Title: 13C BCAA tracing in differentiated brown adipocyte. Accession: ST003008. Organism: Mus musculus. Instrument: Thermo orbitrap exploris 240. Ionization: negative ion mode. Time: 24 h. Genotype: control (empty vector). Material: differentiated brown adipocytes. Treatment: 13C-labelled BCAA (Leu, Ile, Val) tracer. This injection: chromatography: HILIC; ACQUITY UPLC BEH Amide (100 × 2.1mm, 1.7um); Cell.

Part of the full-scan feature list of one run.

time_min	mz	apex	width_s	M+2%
7.83	307.9965	1.3e5	4	-
7.83	120.9808	1.1e5	4	-
7.83	305.0451	9.7e4	8	-
7.83	211.0256	9.4e4	3	-
7.83	247.9844	8.9e4	5	-
7.83	415.9898	7.6e4	3	-
7.85	155.0018	9.2e5	8	-
7.85	118.9986	5.1e5	3	-
7.85	776.0838	3.3e5	3	-
7.85	154.9751	3.1e5	6	-
7.85	798.0660	3.0e5	3	-
7.85	378.9945	2.0e5	3	-
7.85	380.9989	1.3e5	3	-
7.85	202.0739	9.0e4	6	-
7.85	820.0484	8.7e4	4	-
7.85	313.9920	7.8e4	3	-
7.85	399.0095	7.7e4	3	-
7.85	470.0469	7.3e4	4	-
7.86	314.9654	3.8e5	7	-
7.86	314.0137	2.6e5	7	-
7.86	232.9524	2.0e5	6	-
7.86	303.0835	1.9e5	3	-
7.86	455.0472	1.6e5	4	-
7.86	310.9299	1.1e5	7	-
7.86	312.8557	9.1e4	7	-
7.86	291.0835	8.5e4	5	-
7.86	310.8550	8.4e4	7	-
7.86	396.0163	8.4e4	7	-
7.87	205.0354	9.5e5	8	-
7.87	207.0421	5.5e5	7	-
7.87	191.0197	3.6e5	8	-
7.87	297.0036	2.1e5	4	-
7.87	189.0405	1.3e5	4	-
7.87	313.9691	9.3e4	7	-
7.87	209.0091	7.5e4	4	-
7.89	587.0300	5.9e5	6	6
7.89	129.0194	3.7e5	4	-
7.89	467.0349	3.2e5	3	-
7.90	271.0573	2.9e5	3	-
7.90	260.0412	2.8e5	3	-
7.90	273.0382	1.3e5	4	-
7.91	175.0248	6.0e5	3	-
7.91	157.0142	8.0e4	2	-
7.93	172.9579	9.7e5	4	-
7.93	359.0638	6.3e5	4	8
7.93	441.0672	1.9e5	4	-
7.93	168.9908	9.4e4	3	-
7.94	154.0622	2.4e5	18	-
7.94	236.9530	2.0e5	13	-
7.96	278.0006	2.6e5	9	-
7.96	240.8708	1.0e5	15	-
7.97	208.9346	2.2e5	10	-
7.97	196.9943	1.4e5	12	-
7.97	237.0075	1.0e5	3	-
7.97	677.1130	8.3e4	4	-
7.98	354.0608	9.7e5	3	11
7.98	376.0428	2.1e5	3	-
7.98	154.9474	1.6e5	12	-
7.98	246.9812	1.2e5	14	-
7.98	398.0248	1.1e5	3	-
7.98	305.0233	9.3e4	15	-
7.98	283.0287	9.1e4	18	-
7.98	210.9316	8.4e4	11	-
7.98	247.9900	7.4e4	10	-
7.98	237.9501	7.3e4	10	-
8.00	235.9536	1.1e6	10	-
8.00	313.9311	3.9e5	8	12
8.00	588.0753	2.4e5	3	-
8.00	232.9791	1.8e5	11	-
8.00	173.9575	1.3e5	11	-
8.00	232.9247	1.2e5	10	-
8.00	146.9660	1.1e5	10	-
8.00	610.0569	7.6e4	3	-
8.01	223.0200	1.9e5	18	-
8.01	399.9238	1.0e5	6	-
8.01	174.9548	7.6e4	9	-
8.01	263.0126	7.4e4	13	-
8.03	272.8833	2.9e5	15	-
8.03	580.0590	1.4e5	4	-
8.04	448.0040	2.7e5	5	-
8.04	145.0142	1.4e5	2	-
8.04	204.0149	1.2e5	2	-
8.04	275.0886	1.2e5	3	-
8.04	530.0072	9.9e4	5	-
8.05	207.0421	6.6e5	9	-
8.05	119.0261	2.5e5	4	-
8.05	677.1129	1.8e5	4	-
8.05	438.0205	1.0e5	3	-
8.07	205.0353	1.1e6	8	-
8.07	166.9751	4.0e5	4	-
8.07	73.0295	3.4e5	124	-
8.07	78.9590	2.8e5	9	-
8.07	244.9524	1.9e5	3	-
8.07	184.9857	1.9e5	5	-
8.08	154.9751	8.7e5	3	2
8.08	232.9525	3.5e5	5	-
8.08	310.9300	1.3e5	5	-
8.08	290.9679	8.1e4	4	-
8.09	173.0091	9.3e5	11	-
8.09	261.0729	3.0e5	3	-
8.09	511.0741	9.0e4	3	-
8.11	155.0018	1.0e6	12	-
8.11	96.9696	8.7e5	5	-
8.11	112.9856	6.9e5	13	-
8.11	209.0488	3.5e5	27	-
8.11	338.0666	2.9e5	3	-
8.11	260.9759	1.7e5	15	-
8.11	259.0225	8.3e4	7	-
8.11	112.0517	7.6e4	109	-
8.12	118.0147	1.7e5	3	-
8.12	247.0573	1.6e5	3	-
8.12	191.0095	1.3e5	10	-
8.12	298.9317	9.5e4	9	-
8.12	362.0502	9.2e4	5	-
8.12	233.9574	9.0e4	4	-
8.12	454.5711	8.4e4	3	-
8.12	295.0046	7.8e4	7	-
8.14	196.9761	3.5e5	4	-
8.14	178.9727	3.4e5	15	-
8.14	113.0155	1.5e5	5	-
8.14	213.0018	8.9e4	7	-
8.15	158.9935	4.6e5	4	-
8.15	189.0042	4.0e5	4	24
8.15	577.0116	3.1e5	4	-
8.15	112.0122	3.0e5	5	-
8.15	194.0274	1.4e5	7	-
8.15	505.9789	1.4e5	4	-
8.15	195.0306	1.2e5	30	-
8.15	310.9788	1.1e5	8	-
8.15	282.9579	1.1e5	12	-
8.15	196.0365	1.1e5	18	-
8.15	273.0104	9.7e4	6	-
8.15	317.0281	9.0e4	4	-
8.17	155.0018	1.1e6	8	-
8.17	87.0087	3.8e5	31	-
8.17	194.9466	1.5e5	19	-
8.17	216.9285	1.1e5	14	-
8.17	203.0741	9.6e4	16	-
8.18	402.9946	4.4e5	4	-
8.18	441.0329	2.3e5	4	-
8.18	218.9467	1.4e5	4	-
8.18	337.0407	1.4e5	28	-
8.18	236.9571	9.6e4	4	-
8.19	202.0827	3.0e5	6	-
8.19	174.9885	2.6e5	3	-
8.19	289.1156	2.3e5	3	-
8.19	518.9838	1.3e5	7	-
8.19	113.0155	1.2e5	14	-
8.19	292.9948	1.2e5	5	-
8.19	202.0863	1.2e5	7	-
8.19	176.9359	1.2e5	13	-
8.19	85.0294	1.2e5	11	-
8.21	140.0119	8.1e5	8	-
8.21	119.0350	4.9e5	102	-
8.21	202.0725	1.4e5	10	-
8.22	222.0149	3.3e5	7	-
8.22	237.9888	2.7e5	7	-
8.22	259.9707	2.1e5	6	-
8.22	610.1130	1.5e5	4	-
8.22	281.0310	1.3e5	4	-
8.22	217.9892	1.1e5	7	-
8.22	303.0131	1.0e5	4	-
8.24	304.0182	1.2e5	9	-
8.24	341.9733	9.1e4	6	-
8.24	480.9819	8.0e4	4	-
8.25	259.0225	2.2e5	4	-
8.25	90.0277	1.7e5	209	-
8.25	439.0961	8.7e4	4	-
8.27	112.9856	6.9e5	12	-
8.27	601.0093	6.1e5	4	-
8.27	293.9973	3.7e5	29	-
8.27	469.0265	1.4e5	4	-
8.27	191.0295	1.3e5	12	-
8.27	495.9565	1.2e5	7	-
8.28	111.0200	1.1e5	166	-
8.30	191.0146	3.9e5	18	-
8.30	314.9761	1.4e5	5	-
8.30	191.0303	1.2e5	5	-
8.30	202.0738	1.1e5	11	-
8.30	371.9289	1.0e5	5	-
8.30	402.0107	8.6e4	3	-
8.31	273.0019	1.6e5	3	-
8.31	248.9571	7.9e4	3	-
8.31	454.9777	7.6e4	3	-
8.31	175.0159	7.5e4	6	-
8.32	527.9708	1.1e6	4	4
8.32	587.9794	6.2e5	4	13
8.32	201.0255	5.4e5	54	-
8.32	263.4754	3.5e5	3	-
8.32	293.4861	2.9e5	3	-
8.32	516.9733	2.6e5	3	-
8.32	78.9590	2.5e5	22	-
8.32	625.9486	2.1e5	4	-
8.32	191.0270	2.0e5	23	-
8.32	549.9527	2.0e5	5	-
8.32	609.9612	1.8e5	4	-
8.32	603.9562	1.5e5	4	-
8.32	583.9664	1.4e5	3	-
8.32	524.9622	1.2e5	3	-
8.32	603.9668	1.1e5	3	-
8.32	647.9314	9.4e4	4	-
8.32	458.0120	8.0e4	3	-
8.32	543.9448	8.0e4	4	-
8.32	352.9675	7.9e4	3	-
8.34	312.9190	4.3e5	4	-
8.34	576.0277	2.5e5	4	-
8.34	408.9576	2.5e5	3	-
8.34	594.0383	1.3e5	3	-
8.34	386.9287	1.2e5	4	-
8.34	373.9729	8.9e4	10	-
8.34	85.0294	8.3e4	13	-
8.34	164.0214	8.0e4	7	-
8.35	136.9646	4.3e5	12	-
8.35	422.0873	2.2e5	3	-
8.37	518.9839	2.5e5	9	-
8.37	256.9705	2.4e5	5	-
8.37	400.9554	2.2e5	3	-
8.37	212.9804	7.9e4	4	-
8.38	155.0018	1.1e6	9	-
8.38	521.9837	5.4e5	4	-
8.38	174.9469	3.5e5	23	-
8.38	313.9239	3.4e5	4	-
8.38	297.0006	1.7e5	29	-
8.38	259.0225	1.5e5	4	-
8.38	235.9537	1.0e5	4	-
8.39	742.0685	2.5e5	3	-
8.41	504.9434	3.0e5	3	-
8.41	402.9946	1.9e5	4	-
8.41	564.9518	1.9e5	3	-
8.41	667.0647	1.7e5	4	-
8.41	452.0000	7.8e4	7	-
8.41	251.9617	7.3e4	4	-
8.42	520.9995	9.2e5	3	-
8.42	372.9606	8.0e5	4	-
8.42	502.9889	6.9e5	5	-
8.42	503.9729	5.5e5	3	-
8.42	305.0689	4.6e5	3	-
8.42	633.1270	1.9e5	3	-
8.42	602.9903	1.5e5	3	-
8.42	256.9024	1.3e5	9	-
8.42	542.9816	1.3e5	5	-
8.42	306.0722	1.2e5	3	-
8.42	281.9724	9.9e4	3	-
8.42	394.9425	8.3e4	4	-
8.43	242.0800	3.3e5	9	-
8.43	373.9445	2.9e5	3	-
8.43	134.0473	1.5e5	22	-
8.43	168.0431	1.2e5	10	-
8.43	198.9650	8.3e4	5	-
8.43	376.8899	8.2e4	3	-
8.43	455.9964	7.7e4	3	-
8.45	96.9696	7.5e5	17	-
8.45	112.9856	7.2e5	7	-
8.45	316.9236	5.5e5	3	-
8.45	173.0091	5.1e5	8	-
8.45	96.9601	3.4e5	15	-
8.45	372.9129	1.7e5	4	-
8.45	254.9134	1.5e5	17	-
8.45	179.0381	1.4e5	3	-
8.45	338.9049	1.1e5	3	-
8.45	415.0174	1.1e5	26	-
8.45	373.9719	1.1e5	12	-
8.45	191.0106	8.9e4	6	-
8.45	216.9993	8.0e4	7	-
8.45	358.8792	7.3e4	3	-
8.46	495.9566	1.4e5	6	-
8.46	113.0155	1.1e5	7	-
8.46	498.9564	1.1e5	4	-
8.46	192.0266	1.0e5	6	-
8.46	270.9255	8.1e4	7	-
8.46	174.9374	7.6e4	9	-
8.48	481.9773	3.8e5	4	-
8.48	479.9616	3.7e5	4	-
8.48	497.9723	3.4e5	4	-
8.48	480.9458	1.5e5	4	-
8.48	519.9543	8.8e4	4	-
8.48	503.9595	8.4e4	3	-
8.49	346.9335	2.4e5	3	-
8.49	196.8948	1.6e5	11	-
8.49	134.0473	1.4e5	31	-
8.49	274.8723	9.7e4	7	-
8.49	348.9116	8.8e4	12	-
8.49	314.9655	8.7e4	15	-
8.50	174.9469	4.8e5	12	-
8.50	252.9243	3.0e5	15	-
8.50	88.0404	2.6e5	64	-
8.50	537.9784	1.6e5	3	-
8.50	234.9138	1.6e5	14	-
8.50	328.9238	1.4e5	3	-
8.50	312.8913	8.7e4	14	-
8.52	116.9286	3.5e5	8	-
8.52	176.9359	2.9e5	4	-
8.52	310.9300	1.6e5	11	-
8.52	295.9973	1.6e5	29	-
8.52	336.8900	1.5e5	3	-
8.52	450.9479	1.5e5	9	-
8.52	336.8775	1.3e5	3	-
8.52	496.9883	7.4e4	5	-
8.53	217.0030	6.4e5	41	-
8.53	191.0255	4.8e5	25	12
8.53	191.0142	3.4e5	7	-
8.53	191.0152	3.4e5	5	-
8.53	371.9740	3.2e5	19	-
8.53	273.9424	2.0e5	3	-
8.53	535.9629	1.1e5	3	-
8.53	174.9925	1.1e5	124	-
8.53	267.4779	9.2e4	4	-
8.53	196.0365	8.2e4	5	-
8.54	143.9156	1.3e5	17	-
8.56	202.0731	1.1e5	6	-
8.57	330.9019	1.4e5	14	-
8.57	270.0031	8.3e4	20	-
8.59	195.9058	6.3e5	4	-
8.59	192.9113	2.2e5	5	-
8.59	388.9068	7.4e4	7	-
8.60	236.9881	1.7e5	21	-
8.60	282.9579	7.7e4	20	-
8.63	288.9498	7.3e4	16	-
8.64	272.8833	9.4e5	113	-
8.66	195.9058	7.8e5	54	-
8.71	255.1076	8.0e5	6	-
8.71	337.1108	2.2e5	6	-
8.71	369.1976	1.6e5	4	-
8.71	293.0634	1.1e5	6	-
8.71	131.0826	1.0e5	4	-
8.71	347.2156	1.0e5	4	-
8.72	271.0815	1.2e5	5	-
8.79	179.0561	1.7e5	80	-
8.81	227.1014	4.4e5	7	-
8.81	196.9943	4.3e5	20	-
8.81	154.0622	2.7e5	12	-
8.81	313.1859	1.3e5	4	-
8.81	146.9660	1.2e5	7	-
8.81	397.0405	9.4e4	5	-
8.81	265.0572	9.2e4	5	-
8.81	320.0623	7.4e4	5	-
8.82	278.0006	5.1e5	77	9
8.82	309.1047	1.5e5	6	-
8.82	287.1100	9.2e4	5	-
8.86	179.0381	2.2e5	27	-
8.90	208.9346	5.7e5	20	-
8.93	116.9286	5.9e5	29	-
8.93	304.1880	8.6e4	4	-
8.94	323.1462	2.0e5	4	-
8.97	201.0255	5.8e5	25	-
8.99	263.0126	8.3e4	70	-
9.01	236.9531	3.6e5	87	-
9.11	179.0381	2.0e5	14	-
9.11	247.9900	2.0e5	77	-
9.12	154.9474	6.1e5	30	-
9.14	196.9943	4.0e5	9	-
9.21	179.0381	1.9e5	9	-
9.21	196.9028	1.1e5	91	-
9.22	166.9837	3.6e5	34	-
9.23	246.9813	1.0e5	77	-
9.25	192.9114	1.9e5	14	-
9.33	196.9943	4.4e5	16	-
9.38	305.0233	1.2e5	70	-
9.41	116.9286	5.4e5	25	-
9.41	223.0200	2.4e5	92	-
9.45	154.9474	7.0e5	19	-
9.45	166.9837	3.6e5	14	-
9.45	244.9611	8.1e4	73	-
9.49	350.8600	2.0e5	72	-
9.51	201.0255	6.5e5	46	-
9.52	196.9943	4.9e5	11	-
9.52	184.0285	7.4e4	84	-
9.53	195.9058	6.2e5	32	-
9.53	203.0231	1.1e5	106	-
9.53	165.0193	1.1e5	134	-
9.55	274.8803	8.7e4	78	-
9.56	173.9575	6.3e5	60	-
9.56	155.9469	8.4e4	81	-
9.58	174.9547	4.3e5	19	-
9.59	273.8832	2.1e5	111	-
9.59	365.0312	1.2e5	63	-
9.60	192.9114	2.1e5	15	-
9.60	233.9243	1.9e5	70	-
9.63	179.0381	2.2e5	24	-
9.64	154.9474	7.4e5	12	-
9.64	121.0295	1.4e5	63	-
9.66	202.0264	8.9e4	79	-
9.69	364.8888	8.2e4	53	-
9.71	166.9837	3.9e5	18	-
9.73	381.0092	8.7e4	59	-
9.74	217.0030	5.0e5	44	-
9.77	232.9247	1.1e6	73	-
9.78	154.9474	7.8e5	8	-
9.78	196.9943	4.8e5	16	-
9.78	355.9774	1.2e5	75	-
9.78	325.9675	7.8e4	69	-
9.80	283.0287	2.2e5	67	-
9.80	683.2678	2.1e5	10	-
9.80	295.9204	1.0e5	75	-
9.80	174.9621	9.4e4	78	-
9.81	227.0049	2.5e5	88	-
9.82	75.0088	2.2e5	148	-
9.82	233.9787	1.4e5	77	-
9.84	173.9575	6.7e5	21	-
9.84	391.9079	2.7e5	65	-
